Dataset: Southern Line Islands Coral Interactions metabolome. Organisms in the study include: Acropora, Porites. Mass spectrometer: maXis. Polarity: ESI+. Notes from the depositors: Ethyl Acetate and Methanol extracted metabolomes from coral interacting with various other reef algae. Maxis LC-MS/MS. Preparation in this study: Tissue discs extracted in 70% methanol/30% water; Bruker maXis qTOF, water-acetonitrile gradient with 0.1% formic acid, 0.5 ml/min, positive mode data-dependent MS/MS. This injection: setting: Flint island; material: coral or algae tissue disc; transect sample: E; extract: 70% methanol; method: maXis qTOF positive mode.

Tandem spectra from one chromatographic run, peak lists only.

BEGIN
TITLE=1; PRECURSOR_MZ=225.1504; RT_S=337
Mass;rel. int. (%)
91.986;22
116.933;21
120.961;20
121.038;25
121.977;22
122.029;19
125.018;29
133.972;19
149.025;100
153.965;23
155.975;21
156.973;33
166.912;24
184.965;22
END

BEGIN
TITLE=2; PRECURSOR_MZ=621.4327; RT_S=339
Mass;rel. int. (%)
155.011;82
163.070;77
275.103;60
305.180;65
378.893;90
433.346;65
437.191;73
451.945;90
457.765;63
508.776;82
517.681;75
538.781;72
599.288;98
619.832;100
END

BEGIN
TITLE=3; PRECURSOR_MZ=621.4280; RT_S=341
Mass;rel. int. (%)
104.104;63
117.092;69
164.142;66
259.092;69
282.169;64
337.154;85
356.219;66
390.927;93
437.191;90
465.118;83
496.537;75
497.970;100
507.834;78
534.190;88
END

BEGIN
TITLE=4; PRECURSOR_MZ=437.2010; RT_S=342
Mass;rel. int. (%)
109.030;42
155.073;43
169.051;41
208.833;53
247.099;55
270.950;52
278.909;55
286.091;45
289.901;47
310.871;44
347.888;58
377.208;58
404.785;46
437.195;100
END

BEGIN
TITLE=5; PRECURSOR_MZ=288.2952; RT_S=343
Mass;rel. int. (%)
106.085;100
106.105;34
110.099;33
124.110;31
128.993;36
130.048;30
150.097;30
160.112;31
198.047;29
200.928;28
206.888;33
228.937;30
270.298;28
286.256;28
END

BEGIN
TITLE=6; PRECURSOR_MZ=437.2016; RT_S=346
Mass;rel. int. (%)
119.084;85
175.108;89
212.200;85
243.092;85
245.175;98
256.003;96
256.851;85
262.905;96
276.151;91
303.127;96
317.099;85
323.213;89
324.883;100
333.277;83
END

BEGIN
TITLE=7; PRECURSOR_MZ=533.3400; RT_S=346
Mass;rel. int. (%)
169.100;26
196.013;41
199.054;27
306.207;31
321.138;28
343.990;27
349.192;31
394.825;38
409.029;29
417.326;28
453.313;27
455.770;26
456.824;27
533.335;100
END

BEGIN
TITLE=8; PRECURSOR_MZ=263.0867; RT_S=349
Mass;rel. int. (%)
120.996;53
125.018;50
131.092;47
132.045;100
152.069;48
201.038;48
207.891;47
218.094;46
219.092;50
220.097;60
234.077;78
235.075;71
235.097;47
236.086;80
END

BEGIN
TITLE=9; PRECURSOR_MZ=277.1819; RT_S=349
Mass;rel. int. (%)
97.969;31
116.935;27
123.048;28
128.999;31
134.071;28
159.079;31
168.926;28
203.104;33
210.133;25
218.945;31
230.934;38
234.955;100
237.011;27
247.928;29
END

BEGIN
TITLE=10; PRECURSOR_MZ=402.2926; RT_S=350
Mass;rel. int. (%)
131.090;16
141.995;12
172.186;11
174.078;65
188.129;11
198.908;11
229.099;12
230.139;100
231.140;40
241.193;11
269.765;11
286.199;39
287.193;17
342.259;18
END

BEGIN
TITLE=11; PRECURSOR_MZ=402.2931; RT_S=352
Mass;rel. int. (%)
165.089;19
174.078;55
175.077;19
185.123;18
197.132;20
230.135;100
231.870;20
241.988;19
273.100;19
286.200;61
288.209;20
290.895;22
299.918;24
342.266;18
END

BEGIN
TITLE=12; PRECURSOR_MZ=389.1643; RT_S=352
Mass;rel. int. (%)
115.087;33
116.073;32
121.031;36
131.085;31
137.086;34
143.946;34
149.021;100
165.088;57
181.118;47
201.948;38
220.875;31
231.098;36
235.093;32
268.270;31
END

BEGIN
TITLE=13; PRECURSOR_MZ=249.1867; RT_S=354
Mass;rel. int. (%)
106.068;73
107.071;75
135.087;67
136.930;69
154.944;69
164.920;94
165.074;69
167.043;75
167.917;71
170.090;90
172.048;84
176.144;88
185.096;86
212.920;100
END

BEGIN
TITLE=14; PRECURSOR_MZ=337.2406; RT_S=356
Mass;rel. int. (%)
102.017;54
110.972;54
135.055;53
157.025;49
162.943;46
179.030;44
187.007;45
189.903;56
219.924;54
225.145;100
232.877;45
242.072;50
268.127;45
275.024;58
END

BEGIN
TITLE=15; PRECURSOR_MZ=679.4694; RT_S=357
Mass;rel. int. (%)
263.141;85
335.188;83
340.198;74
341.153;74
432.895;74
443.297;70
467.801;72
523.080;77
530.828;81
588.396;83
597.940;87
616.967;100
646.778;81
677.432;75
END

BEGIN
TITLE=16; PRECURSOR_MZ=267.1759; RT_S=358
Mass;rel. int. (%)
98.984;100
104.869;18
110.976;19
118.074;15
133.061;16
135.041;18
156.962;20
173.127;19
181.998;17
183.063;16
183.106;18
211.099;17
219.101;17
252.133;15
END

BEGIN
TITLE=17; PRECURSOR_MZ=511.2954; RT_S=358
Mass;rel. int. (%)
123.041;57
175.147;65
189.122;55
195.097;67
196.091;54
249.155;61
307.110;58
313.096;59
329.169;58
339.138;62
354.242;58
354.883;75
435.146;58
509.259;100
END

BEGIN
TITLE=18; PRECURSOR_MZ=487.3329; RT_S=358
Mass;rel. int. (%)
117.068;20
135.115;19
179.131;19
185.980;30
309.242;20
318.145;20
349.054;23
357.870;20
369.273;20
377.960;24
381.878;20
425.855;20
428.853;35
487.328;100
END

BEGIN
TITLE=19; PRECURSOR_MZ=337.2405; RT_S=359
Mass;rel. int. (%)
110.978;40
127.035;100
129.053;37
133.038;43
135.059;42
203.140;38
209.081;37
219.947;46
224.131;46
267.289;38
276.905;38
280.900;39
311.176;39
337.236;93
END

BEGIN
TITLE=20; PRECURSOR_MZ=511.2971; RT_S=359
Mass;rel. int. (%)
241.110;40
255.169;38
270.845;32
290.142;44
297.147;33
337.201;36
341.168;30
352.199;30
372.812;30
426.923;32
430.463;30
505.482;33
509.266;40
511.290;100
END

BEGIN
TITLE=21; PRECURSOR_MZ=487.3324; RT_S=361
Mass;rel. int. (%)
144.089;17
149.102;15
165.069;16
194.098;16
215.171;16
241.035;19
278.856;16
289.156;16
342.051;17
376.962;19
421.234;20
428.846;17
485.287;16
487.325;100
END

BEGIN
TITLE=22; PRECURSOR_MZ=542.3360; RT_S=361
Mass;rel. int. (%)
104.105;19
119.093;20
169.100;23
184.073;100
223.093;18
236.001;18
244.145;17
287.207;19
307.180;18
325.184;18
424.464;17
424.496;19
496.887;17
523.894;18
END

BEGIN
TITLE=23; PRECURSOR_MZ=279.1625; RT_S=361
Mass;rel. int. (%)
121.029;48
134.940;58
145.035;47
152.956;46
155.036;48
165.023;47
173.101;51
215.875;45
216.944;46
217.950;46
220.027;47
224.129;100
225.134;47
236.937;49
END

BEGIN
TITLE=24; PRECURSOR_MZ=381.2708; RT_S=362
Mass;rel. int. (%)
131.087;27
146.094;28
157.087;30
162.935;26
171.063;100
173.080;57
173.107;41
217.173;35
228.163;28
295.195;28
306.075;30
323.196;26
362.239;26
379.261;28
END

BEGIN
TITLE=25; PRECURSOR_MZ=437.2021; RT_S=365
Mass;rel. int. (%)
130.055;95
150.073;93
155.071;83
179.200;83
184.109;90
185.042;92
207.131;90
217.123;83
272.896;92
293.017;86
304.132;100
314.066;88
379.870;93
435.264;88
END

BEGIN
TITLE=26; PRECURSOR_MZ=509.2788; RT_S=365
Mass;rel. int. (%)
114.107;64
121.108;67
203.138;72
232.031;67
259.198;77
287.315;71
289.150;100
307.201;66
357.136;72
397.225;69
444.819;71
463.262;67
469.512;74
482.272;66
END

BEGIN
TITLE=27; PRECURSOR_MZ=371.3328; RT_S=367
Mass;rel. int. (%)
101.012;16
131.083;13
173.015;13
174.124;16
177.099;14
203.016;13
208.112;17
221.115;13
268.262;100
269.265;30
270.263;15
277.920;13
283.093;13
290.865;15
END

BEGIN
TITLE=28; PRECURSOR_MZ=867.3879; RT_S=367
Mass;rel. int. (%)
379.192;7
379.223;8
452.979;7
453.166;100
454.170;20
454.217;7
455.185;17
455.248;9
495.926;9
552.852;7
559.009;7
561.294;8
691.742;7
802.340;7
END

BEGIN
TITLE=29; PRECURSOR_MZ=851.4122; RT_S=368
Mass;rel. int. (%)
437.193;100
438.196;25
453.166;16
510.193;20
564.335;16
603.003;19
608.019;23
626.422;17
628.715;21
652.110;19
670.700;16
681.132;18
716.165;17
743.006;18
END

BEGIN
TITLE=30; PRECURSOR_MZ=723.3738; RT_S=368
Mass;rel. int. (%)
106.003;59
107.084;74
187.934;94
243.968;61
263.116;71
313.272;59
351.924;70
437.194;100
438.183;67
453.155;88
573.735;79
610.332;73
623.029;67
711.656;61
END

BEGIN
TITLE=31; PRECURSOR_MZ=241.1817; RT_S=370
Mass;rel. int. (%)
95.091;36
111.070;30
113.064;25
119.093;34
156.081;31
161.951;38
163.971;39
171.104;100
172.116;36
183.109;32
184.113;61
185.117;24
186.089;27
199.105;36
END

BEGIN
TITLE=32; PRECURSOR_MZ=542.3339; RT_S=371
Mass;rel. int. (%)
104.108;40
125.000;18
135.080;14
147.116;20
164.086;14
184.075;100
208.109;12
270.181;16
285.214;13
288.085;14
326.097;15
445.441;14
484.302;14
522.016;13
END

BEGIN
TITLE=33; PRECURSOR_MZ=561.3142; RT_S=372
Mass;rel. int. (%)
104.110;87
133.075;70
146.983;68
203.019;73
237.033;68
247.046;72
291.130;70
293.133;65
301.013;72
337.184;70
347.172;67
347.198;85
359.857;65
389.143;100
END

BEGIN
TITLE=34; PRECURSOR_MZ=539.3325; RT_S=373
Mass;rel. int. (%)
104.106;23
119.085;15
121.103;15
184.073;100
186.135;8
191.140;8
201.129;8
269.164;8
328.160;8
395.482;8
395.977;8
420.218;8
451.472;8
524.312;9
END

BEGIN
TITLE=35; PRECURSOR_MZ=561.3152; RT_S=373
Mass;rel. int. (%)
105.109;68
223.903;74
235.149;81
288.227;77
333.212;79
343.865;74
421.668;82
433.782;69
440.799;87
501.374;68
505.234;100
506.234;100
559.314;69
559.423;68
END

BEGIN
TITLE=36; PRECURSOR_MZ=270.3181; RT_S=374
Mass;rel. int. (%)
134.967;95
141.069;91
145.095;76
158.191;89
167.041;75
173.015;85
179.046;89
187.097;67
212.917;73
224.236;87
226.160;71
246.124;100
252.121;75
268.130;76
END

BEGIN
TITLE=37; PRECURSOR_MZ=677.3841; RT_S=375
Mass;rel. int. (%)
104.110;36
263.228;32
302.132;36
343.197;33
365.128;55
365.231;33
376.248;89
407.180;37
413.275;100
438.199;33
536.203;35
540.224;33
585.219;33
675.362;41
END

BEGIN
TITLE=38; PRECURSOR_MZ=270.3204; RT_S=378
Mass;rel. int. (%)
91.055;9
95.085;7
124.992;7
127.114;7
151.021;8
151.111;9
156.173;18
157.092;8
157.180;8
158.191;100
159.194;22
194.998;8
220.172;7
225.063;8
END

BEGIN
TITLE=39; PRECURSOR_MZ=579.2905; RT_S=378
Mass;rel. int. (%)
249.018;31
259.137;33
261.224;37
277.134;33
319.144;31
330.891;34
341.058;32
353.264;100
414.065;31
438.904;33
443.318;35
453.912;35
474.034;40
519.799;37
END

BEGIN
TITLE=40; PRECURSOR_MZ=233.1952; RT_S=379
Mass;rel. int. (%)
103.057;71
105.071;73
106.071;76
107.071;69
119.089;67
129.069;76
150.967;80
161.104;80
170.108;71
185.104;75
189.076;91
202.138;89
203.146;73
217.159;100
END

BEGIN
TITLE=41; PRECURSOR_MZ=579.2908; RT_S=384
Mass;rel. int. (%)
116.101;17
157.032;18
209.075;19
212.981;30
231.022;19
283.026;18
293.174;22
301.142;26
320.183;21
341.205;17
353.265;100
354.268;39
577.351;26
579.284;33
END

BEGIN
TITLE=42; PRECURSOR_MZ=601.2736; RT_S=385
Mass;rel. int. (%)
219.092;49
308.014;57
321.163;51
335.223;67
358.194;62
365.173;64
374.667;59
409.186;100
491.088;56
513.190;78
518.284;54
557.170;65
599.248;83
599.284;59
END

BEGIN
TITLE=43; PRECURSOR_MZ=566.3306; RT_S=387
Mass;rel. int. (%)
104.108;29
146.982;47
184.073;67
245.079;15
340.096;17
361.295;16
387.216;21
405.246;19
507.244;100
508.252;18
535.397;23
550.319;22
563.317;15
564.377;20
END

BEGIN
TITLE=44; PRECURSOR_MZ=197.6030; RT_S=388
Mass;rel. int. (%)
113.937;32
138.070;85
138.948;52
143.136;38
147.074;100
148.992;38
150.066;66
156.966;35
159.073;35
164.984;35
165.085;53
168.082;91
173.062;35
177.087;62
END

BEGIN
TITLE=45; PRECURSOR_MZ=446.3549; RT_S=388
Mass;rel. int. (%)
131.071;10
151.111;11
164.926;11
165.128;11
171.104;11
199.130;11
200.137;10
236.149;100
237.153;30
239.121;10
311.033;13
320.119;11
428.331;18
430.352;11
END

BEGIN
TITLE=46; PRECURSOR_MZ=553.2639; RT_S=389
Mass;rel. int. (%)
98.099;35
131.085;31
166.941;38
176.993;36
195.002;100
196.012;31
196.073;40
289.157;35
296.122;38
313.272;52
360.182;31
395.296;36
399.252;42
456.199;32
END

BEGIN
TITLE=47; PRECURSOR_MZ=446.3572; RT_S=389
Mass;rel. int. (%)
95.087;41
164.152;38
236.120;44
236.152;100
237.149;92
262.273;37
269.063;35
282.956;35
301.672;36
307.218;40
333.205;37
388.891;46
428.331;59
446.355;92
END

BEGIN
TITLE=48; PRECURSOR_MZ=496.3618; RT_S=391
Mass;rel. int. (%)
104.110;56
104.136;27
124.054;22
137.133;26
159.808;25
184.071;100
218.092;23
226.948;24
236.147;59
313.273;24
367.188;23
435.300;31
479.332;35
496.363;98
END

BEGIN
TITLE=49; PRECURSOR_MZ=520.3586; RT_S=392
Mass;rel. int. (%)
104.106;66
113.093;16
131.076;19
146.982;22
184.074;100
236.149;85
237.154;26
337.275;24
339.303;16
381.116;17
431.272;33
432.281;16
502.349;19
520.360;79
END

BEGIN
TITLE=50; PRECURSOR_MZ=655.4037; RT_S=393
Mass;rel. int. (%)
127.148;10
163.063;10
212.006;11
239.238;83
240.239;12
289.153;11
313.276;100
314.278;39
331.283;34
371.158;10
389.253;10
390.300;11
447.244;10
574.731;10
END

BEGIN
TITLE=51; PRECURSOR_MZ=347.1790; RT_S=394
Mass;rel. int. (%)
147.033;79
151.111;33
156.038;83
177.033;51
203.025;64
219.052;60
233.089;39
233.117;36
266.151;66
289.141;33
289.162;83
293.059;100
311.062;73
347.176;38
END

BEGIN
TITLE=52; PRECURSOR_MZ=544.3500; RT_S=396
Mass;rel. int. (%)
100.112;17
119.087;18
146.978;27
184.075;100
213.176;18
229.160;26
268.887;19
277.179;53
278.217;20
279.126;28
281.154;32
289.151;21
392.787;20
454.955;22
END

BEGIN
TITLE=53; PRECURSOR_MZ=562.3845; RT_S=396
Mass;rel. int. (%)
104.108;48
132.106;29
134.048;22
233.090;18
261.042;31
278.159;21
293.179;46
332.170;18
339.303;20
401.042;18
438.820;20
446.937;18
460.046;19
562.377;100
END

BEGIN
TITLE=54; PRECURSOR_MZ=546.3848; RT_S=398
Mass;rel. int. (%)
104.106;17
144.108;9
163.113;9
181.032;9
184.072;35
195.100;14
201.160;8
236.144;14
279.202;9
280.190;9
412.223;9
418.840;9
442.894;11
546.378;100
END

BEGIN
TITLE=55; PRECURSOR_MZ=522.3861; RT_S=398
Mass;rel. int. (%)
107.083;32
121.099;44
182.000;29
184.075;100
236.147;61
237.161;27
243.290;30
261.152;28
267.172;27
358.363;33
413.149;29
463.043;29
504.353;50
519.321;28
END

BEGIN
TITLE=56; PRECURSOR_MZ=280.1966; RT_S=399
Mass;rel. int. (%)
110.095;15
119.086;14
136.111;14
149.023;37
150.090;14
152.107;14
153.115;11
168.030;16
178.119;10
195.088;20
196.094;15
216.932;11
224.129;100
225.131;36
END

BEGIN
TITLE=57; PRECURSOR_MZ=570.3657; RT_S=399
Mass;rel. int. (%)
59.072;16
104.108;28
123.120;18
129.053;19
145.006;15
177.160;15
184.074;100
185.082;16
309.280;18
318.042;17
385.437;15
442.120;20
522.497;20
538.846;17
END

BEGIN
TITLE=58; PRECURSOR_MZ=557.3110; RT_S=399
Mass;rel. int. (%)
135.010;39
148.121;44
156.029;41
184.073;41
239.239;74
241.249;49
256.287;42
289.152;100
301.251;40
313.270;94
314.276;59
336.132;40
385.015;40
412.854;44
END

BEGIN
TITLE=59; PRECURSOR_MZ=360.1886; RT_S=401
Mass;rel. int. (%)
93.069;50
95.087;54
149.007;47
156.034;75
192.046;52
201.005;48
228.054;61
249.178;47
279.151;88
293.058;100
302.160;51
315.164;54
330.265;47
339.291;70
END

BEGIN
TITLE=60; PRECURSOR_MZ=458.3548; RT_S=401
Mass;rel. int. (%)
113.144;33
184.042;35
198.176;35
202.126;35
226.148;39
236.150;76
254.944;33
268.182;35
286.201;100
286.273;34
287.203;53
335.184;34
342.265;59
456.357;34
END
